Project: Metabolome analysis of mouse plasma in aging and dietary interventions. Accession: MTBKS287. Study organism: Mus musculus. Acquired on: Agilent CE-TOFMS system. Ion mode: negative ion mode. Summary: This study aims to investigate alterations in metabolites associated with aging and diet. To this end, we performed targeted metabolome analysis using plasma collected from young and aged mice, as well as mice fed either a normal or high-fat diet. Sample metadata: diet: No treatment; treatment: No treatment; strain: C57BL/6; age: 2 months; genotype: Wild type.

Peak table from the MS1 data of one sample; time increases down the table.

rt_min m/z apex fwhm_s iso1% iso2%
2.77 118.843 1.9e3 6 - -
2.78 59.931 8.6e3 4 - -
2.78 58.767 4.4e3 5 - -
2.78 58.603 3.8e3 5 - -
2.79 92.129 6.9e3 5 - -
2.79 96.973 1.4e3 13 - -
2.80 59.715 1.3e4 7 - -
2.80 60.184 7.6e3 39 - -
2.80 120.395 5.4e3 5 - -
2.80 60.627 3.8e3 6 - -
2.80 60.708 3.3e3 7 - -
2.80 118.958 1.9e3 7 - -
2.82 62.264 1.4e3 11 - -
2.83 120.523 4.3e3 7 - -
2.84 60.808 2.9e3 8 - -
2.86 121.624 1.8e3 6 - -
2.87 120.242 6.4e3 4 - -
2.88 61.235 2.5e3 7 - -
2.91 75.981 1.7e3 23 - -
2.92 60.845 2.9e3 11 - -
2.93 59.859 9.3e3 8 - -
2.93 194.988 1.4e3 20 - -
2.94 60.129 9.6e3 7 - -
2.94 61.090 3.3e3 6 - -
2.94 121.278 2.3e3 6 - -
2.94 61.327 2.3e3 5 - -
2.94 121.432 2.1e3 7 - -
2.94 121.714 1.9e3 9 - -
2.94 92.553 1.5e3 6 - -
2.96 134.043 2.1e3 11 - -
2.96 61.454 2.0e3 4 - -
2.96 106.021 1.8e3 7 - -
2.97 123.993 2.5e3 22 - -
2.97 121.765 1.6e3 5 - -
2.98 61.801 1.5e3 9 - -
2.99 77.996 3.6e3 22 - -
2.99 121.252 2.4e3 4 - -
3.00 58.651 4.2e3 6 - -
3.00 58.554 3.2e3 7 - -
3.00 61.126 2.7e3 7 - -
3.01 119.987 7.2e3 5 - -
3.01 60.283 5.7e3 9 - -
3.01 61.158 2.6e3 5 - -
3.01 118.691 1.9e3 5 - -
3.01 121.939 1.4e3 4 - -
3.02 118.882 1.7e3 4 - -
3.02 92.515 1.5e3 5 - -
3.03 682.028 2.0e3 12 - -
3.03 96.969 1.5e3 5 - -
3.04 106.025 1.9e3 7 - -
3.06 59.886 8.8e3 6 - -
3.06 60.654 3.5e3 8 - -
3.06 118.666 1.9e3 5 - -
3.06 62.195 1.4e3 5 - -
3.07 120.869 3.0e3 6 - -
3.07 121.143 3.0e3 8 - -
3.07 60.822 3.0e3 5 - -
3.07 61.486 2.0e3 6 - -
3.07 118.926 1.9e3 5 - -
3.08 61.108 3.1e3 7 - -
3.09 60.854 2.7e3 7 - -
3.09 118.242 2.3e3 7 - -
3.09 121.368 2.1e3 7 - -
3.11 118.141 2.2e3 9 - -
3.12 60.736 3.4e3 7 - -
3.13 61.167 2.5e3 9 - -
3.13 96.969 1.4e3 8 - -
3.14 62.026 2.8e3 11 - -
3.14 120.945 2.8e3 5 - -
3.14 118.539 2.0e3 7 - -
3.16 121.309 2.4e3 5 - -
3.17 60.564 4.0e3 7 - -
3.19 59.982 1.4e4 19 - -
3.19 92.313 2.5e3 4 - -
3.20 58.687 4.2e3 10 - -
3.20 120.984 2.7e3 11 - -
3.21 120.173 8.6e3 26 - -
3.21 106.022 1.9e3 11 - -
3.21 62.066 1.5e3 5 - -
3.22 683.009 1.5e3 69 - -
3.22 61.911 1.5e3 5 - -
3.22 62.218 1.5e3 7 - -
3.23 77.024 1.9e3 14 - -
3.24 121.624 1.8e3 6 - -
3.24 121.933 1.4e3 9 - -
3.26 121.329 2.3e3 5 - -
3.26 61.308 2.2e3 7 - -
3.26 61.637 1.8e3 4 - -
3.26 61.883 1.6e3 8 - -
3.28 61.090 3.5e3 5 - -
3.28 121.971 1.4e3 3 - -
3.29 118.970 1.9e3 3 - -
3.30 58.722 4.5e3 5 - -
3.30 60.840 2.9e3 4 - -
3.30 118.578 2.1e3 4 - -
3.32 92.234 3.3e3 3 - -
3.32 118.628 2.0e3 7 - -
3.35 120.625 4.0e3 7 - -
3.35 121.868 1.6e3 4 - -
3.37 60.274 6.0e3 8 - -
3.37 58.771 4.5e3 5 - -
3.37 118.400 2.0e3 8 - -
3.37 106.023 1.9e3 15 - -
3.38 59.859 9.3e3 5 - -
3.38 92.131 7.6e3 6 - -
3.38 94.015 3.6e3 22 - -
3.38 121.303 2.3e3 7 - -
3.38 118.933 2.0e3 7 - -
3.39 59.724 1.3e4 5 - -
3.39 682.025 1.9e3 12 - -
3.40 121.278 2.3e3 4 - -
3.40 118.451 2.1e3 3 - -
3.40 118.875 1.8e3 6 - -
3.42 59.922 8.9e3 7 - -
3.43 61.090 3.4e3 10 - -
3.45 119.898 8.2e3 6 - -
3.45 118.147 2.1e3 5 - -
3.45 121.585 1.8e3 5 - -
3.45 194.989 1.5e3 19 - -
3.46 60.613 3.6e3 3 - -
3.46 96.973 1.5e3 3 - -
3.47 89.024 1.6e3 26 - -
3.48 60.184 7.1e3 58 - -
3.48 94.018 3.1e3 8 - -
3.49 59.979 1.3e4 5 - -
3.50 60.121 9.5e3 7 - -
3.50 61.390 2.0e3 9 - -
3.50 61.481 2.0e3 6 - -
3.50 62.089 1.5e3 5 - -
3.51 61.354 2.0e3 9 - -
3.52 120.242 6.6e3 6 - -
3.53 121.271 2.3e3 7 - -
3.56 60.509 4.2e3 4 - -
3.56 60.926 2.6e3 7 - -
3.56 61.723 1.6e3 6 - -
3.57 121.637 1.9e3 7 - -
3.57 61.655 1.6e3 4 - -
3.58 120.268 6.1e3 5 - -
3.58 60.795 2.9e3 4 - -
3.59 92.291 3.0e3 4 - -
3.60 60.958 2.5e3 5 - -
3.62 60.166 7.4e3 40 - -
3.62 60.202 6.8e3 5 - -
3.62 682.029 2.0e3 9 - -
3.62 121.932 1.5e3 4 - -
3.63 59.979 1.3e4 7 - -
3.63 58.727 4.4e3 7 - -
3.63 60.609 3.7e3 5 - -
3.63 58.593 3.5e3 8 - -
3.63 120.958 2.8e3 18 - -
3.63 134.044 2.5e3 54 - -
3.65 77.997 3.1e3 60 - -
3.65 75.981 1.8e3 34 - -
3.66 120.792 3.2e3 6 - -
3.66 60.818 3.0e3 6 - -
3.67 123.993 2.3e3 14 - -
3.68 60.292 5.7e3 5 - -
3.68 121.393 2.1e3 5 - -
3.68 106.025 1.9e3 22 - -
3.69 60.654 3.5e3 7 - -
3.70 58.937 4.7e3 3 - -
3.71 120.881 3.0e3 10 - -
3.71 118.476 2.1e3 4 - -
3.71 96.969 1.8e3 25 - -
3.71 61.934 1.4e3 3 - -
3.72 118.204 2.5e3 9 - -
3.73 92.224 3.2e3 6 - -
3.73 61.792 1.5e3 5 - -
3.75 120.817 3.1e3 5 - -
3.76 120.173 8.3e3 13 - -
3.76 118.261 2.1e3 6 - -
3.76 118.933 2.0e3 7 - -
3.76 121.830 1.6e3 7 - -
3.77 120.210 7.0e3 3 - -
3.77 118.425 2.1e3 5 - -
3.78 194.984 1.5e3 9 - -
3.79 58.972 4.6e3 11 - -
3.79 62.094 1.5e3 3 - -
3.81 120.491 4.5e3 4 - -
3.81 121.470 2.0e3 7 - -
3.81 118.970 1.9e3 5 - -
3.81 118.742 1.8e3 13 - -
3.81 75.980 1.6e3 8 - -
3.82 60.365 5.2e3 5 - -
3.82 92.358 2.4e3 9 - -
3.83 60.256 6.0e3 6 - -
3.83 61.527 1.8e3 4 - -
3.83 61.746 1.5e3 5 - -
3.85 61.545 1.8e3 4 - -
3.86 118.496 2.1e3 8 - -
3.86 61.408 2.0e3 5 - -
3.87 59.982 1.3e4 11 - -
3.87 92.131 7.4e3 5 - -
3.87 60.274 5.8e3 4 - -
3.89 119.930 8.0e3 5 - -
3.89 59.954 7.7e3 5 - -
3.89 194.988 1.6e3 7 - -
3.90 58.507 2.6e3 6 - -
3.90 121.316 2.5e3 5 - -
3.90 121.900 1.6e3 6 - -
3.91 60.818 3.0e3 9 - -
3.91 122.099 1.4e3 7 - -
3.92 120.173 8.6e3 11 - -
3.92 58.651 4.2e3 5 - -
3.94 61.163 2.5e3 4 - -
3.94 118.375 2.1e3 8 - -
3.95 119.860 9.0e3 7 - -
3.95 61.728 1.7e3 4 - -
3.96 61.135 2.7e3 4 - -
3.97 58.954 4.9e3 4 - -
3.97 118.640 2.0e3 9 - -
3.98 118.552 2.0e3 5 - -
3.98 194.983 1.5e3 17 - -
3.99 120.492 4.4e3 6 - -
3.99 121.727 1.8e3 4 - -
4.00 61.090 3.4e3 14 - -
4.00 121.291 2.3e3 5 - -
4.01 120.351 5.4e3 6 - -
4.01 58.767 4.5e3 9 - -
4.02 118.185 2.4e3 4 - -
4.02 92.336 2.4e3 9 - -
4.04 60.117 9.4e3 5 - -
4.05 58.749 4.4e3 5 - -
4.06 92.131 7.3e3 5 - -
4.06 92.313 2.5e3 6 - -
4.06 283.262 2.0e3 850 - -
4.07 119.987 7.2e3 4 - -
4.08 60.338 5.3e3 6 - -
4.08 122.042 2.9e3 7 - -
4.08 61.190 2.5e3 9 - -
4.09 120.370 5.1e3 5 - -
4.09 120.452 4.9e3 7 - -
4.09 58.651 4.1e3 5 - -
4.09 118.514 2.1e3 5 - -
4.09 61.883 1.4e3 5 - -
4.11 59.868 9.5e3 5 - -
4.11 60.464 4.3e3 4 - -
4.12 61.208 2.4e3 11 - -
4.14 106.025 2.0e3 22 - -
4.15 60.129 9.4e3 5 - -
4.15 120.894 2.9e3 5 - -
4.15 61.253 2.4e3 6 - -
4.16 61.390 2.1e3 5 - -
4.16 61.792 1.5e3 6 - -
4.17 112.988 1.7e3 220 - -
4.18 60.166 7.2e3 7 - -
4.18 60.609 3.6e3 7 - -
4.18 118.577 2.0e3 5 - -
4.18 92.486 1.6e3 7 - -
4.19 60.378 5.0e3 5 - -
4.19 61.545 1.7e3 6 - -
4.20 120.951 2.9e3 5 - -
4.21 134.045 2.2e3 22 - -
4.21 118.110 2.2e3 5 - -
4.22 120.549 4.2e3 5 - -
4.25 92.291 2.8e3 6 - -
4.26 60.945 2.5e3 5 - -
4.27 58.673 4.1e3 5 - -
4.27 194.988 1.4e3 21 - -
4.29 60.790 3.1e3 9 - -
4.30 58.731 4.5e3 7 - -
4.31 58.651 3.9e3 5 - -
4.34 59.982 1.3e4 11 - -
4.34 59.752 1.1e4 8 - -
4.34 60.117 8.9e3 5 - -
4.34 60.166 7.3e3 29 - -
4.34 61.126 3.0e3 5 - -
4.35 60.935 2.7e3 11 - -
4.35 96.969 1.4e3 11 - -
4.36 120.191 8.1e3 7 - -
4.36 60.446 4.4e3 6 - -
4.36 61.664 1.6e3 5 - -
4.37 59.914 8.3e3 5 - -
4.37 58.811 4.4e3 9 - -
4.37 61.208 2.4e3 7 - -
4.38 119.988 7.1e3 9 - -
4.38 120.332 5.3e3 7 - -
4.39 61.226 2.4e3 7 - -
4.40 60.564 3.9e3 5 - -
4.40 120.753 3.2e3 8 - -
4.40 121.573 2.0e3 9 - -
4.43 118.173 2.3e3 4 - -
4.43 118.723 1.9e3 4 - -
4.43 61.847 1.6e3 4 - -
4.44 60.184 7.1e3 34 - -
4.44 77.996 3.2e3 23 - -
4.44 62.024 2.4e3 8 - -
4.44 61.404 2.1e3 5 - -
4.44 118.970 2.0e3 7 - -
4.45 120.242 6.8e3 8 - -
4.45 61.554 1.7e3 7 - -
4.46 60.121 9.3e3 9 - -
4.46 58.597 3.7e3 7 - -
4.46 121.335 2.4e3 9 - -
4.46 194.983 1.6e3 9 - -
4.47 120.990 2.7e3 6 - -
4.47 118.293 2.1e3 4 - -
4.47 73.030 1.5e3 261 - -
4.48 60.908 2.8e3 5 - -
4.48 77.023 1.8e3 25 - -
4.48 683.010 1.4e3 233 - -
4.49 75.981 1.9e3 47 - -
4.50 92.336 2.3e3 5 - -
4.50 61.851 1.5e3 4 - -
4.51 118.927 2.0e3 6 - -
4.51 61.363 1.9e3 5 - -
4.51 61.573 1.8e3 6 - -
4.53 59.891 8.7e3 7 - -
4.53 120.574 3.9e3 6 - -
4.53 121.182 2.7e3 3 - -
4.53 121.765 1.6e3 8 - -
4.54 92.190 3.7e3 7 - -
4.54 94.015 3.7e3 69 - -
4.54 58.597 3.7e3 6 - -
4.54 77.996 2.8e3 15 - -
4.54 62.029 2.5e3 3 - -
4.54 106.025 1.9e3 10 - -
4.55 60.374 4.9e3 5 - -
4.55 120.523 4.1e3 9 - -
4.55 118.400 2.2e3 5 - -
4.56 61.340 2.1e3 5 - -
4.56 137.047 1.6e3 89 - -
4.56 121.804 1.5e3 5 - -
4.58 61.090 3.2e3 7 - -
4.60 60.310 5.5e3 7 - -
4.60 121.997 1.6e3 5 - -
4.63 60.432 4.7e3 5 - -
4.63 121.387 2.1e3 6 - -
4.64 60.148 7.8e3 6 - -
4.64 92.257 2.8e3 7 - -
4.64 61.281 2.3e3 11 - -
4.65 118.046 2.0e3 7 - -
4.66 58.937 4.9e3 4 - -
4.66 118.920 2.0e3 5 - -
4.67 59.918 8.3e3 5 - -
4.67 61.426 2.1e3 5 - -
4.67 106.021 1.8e3 15 - -
4.67 194.988 1.6e3 19 - -
4.69 119.771 1.1e4 6 - -
4.69 682.023 2.0e3 29 - -
4.70 118.971 1.9e3 13 - -
4.71 120.958 2.7e3 6 - -
4.71 118.375 2.2e3 5 - -
4.73 92.526 1.5e3 5 - -
4.74 94.018 3.1e3 5 - -
4.75 92.131 7.7e3 15 - -
4.75 120.753 3.1e3 4 - -
4.75 118.337 2.2e3 5 - -
4.75 123.993 2.0e3 13 - -
4.76 119.929 8.1e3 5 - -
4.76 58.785 4.8e3 4 - -
4.76 120.638 3.6e3 8 - -
4.76 121.598 1.9e3 6 - -
4.76 121.791 1.5e3 4 - -
4.76 77.023 1.5e3 8 - -
4.77 75.980 1.7e3 21 - -
4.80 94.014 3.4e3 14 - -
4.80 60.682 3.3e3 4 - -
4.80 121.515 2.0e3 4 - -
4.83 134.044 2.5e3 77 - -
4.83 106.025 1.7e3 5 - -
4.83 144.991 1.5e3 63 - -
4.83 62.075 1.5e3 7 - -
4.84 60.745 3.2e3 3 - -
4.84 60.817 3.1e3 5 - -
4.85 58.865 4.3e3 3 - -
4.85 60.532 4.0e3 6 - -
4.85 60.772 3.1e3 9 - -
4.85 120.817 3.0e3 5 - -
4.85 62.028 2.6e3 4 - -
4.87 60.582 3.7e3 6 - -
4.87 118.426 2.3e3 7 - -
4.88 120.549 4.2e3 6 - -
4.88 120.581 3.9e3 7 - -
4.88 60.727 3.3e3 5 - -
4.88 118.091 2.3e3 4 - -
4.89 60.645 3.5e3 4 - -
4.89 60.899 2.7e3 7 - -
4.90 121.253 2.4e3 6 - -
4.90 118.350 2.1e3 8 - -
4.90 121.753 1.7e3 6 - -
4.91 60.166 7.3e3 9 - -
4.91 682.029 2.0e3 5 - -
4.91 121.932 1.4e3 5 - -
4.93 119.975 7.2e3 12 - -
4.93 92.414 2.0e3 5 - -
4.93 682.018 2.0e3 23 - -
4.94 118.875 1.7e3 6 - -
4.94 61.815 1.6e3 11 - -
4.94 61.701 1.5e3 6 - -
4.94 61.856 1.5e3 9 - -
4.95 120.721 3.3e3 4 - -
4.95 61.427 2.0e3 5 - -
4.96 77.999 2.7e3 5 - -
4.96 118.780 1.8e3 5 - -
4.97 61.290 2.2e3 5 - -
4.97 61.449 2.0e3 5 - -
4.98 59.959 7.7e3 5 - -
4.99 58.745 4.5e3 6 - -
4.99 118.211 2.2e3 5 - -
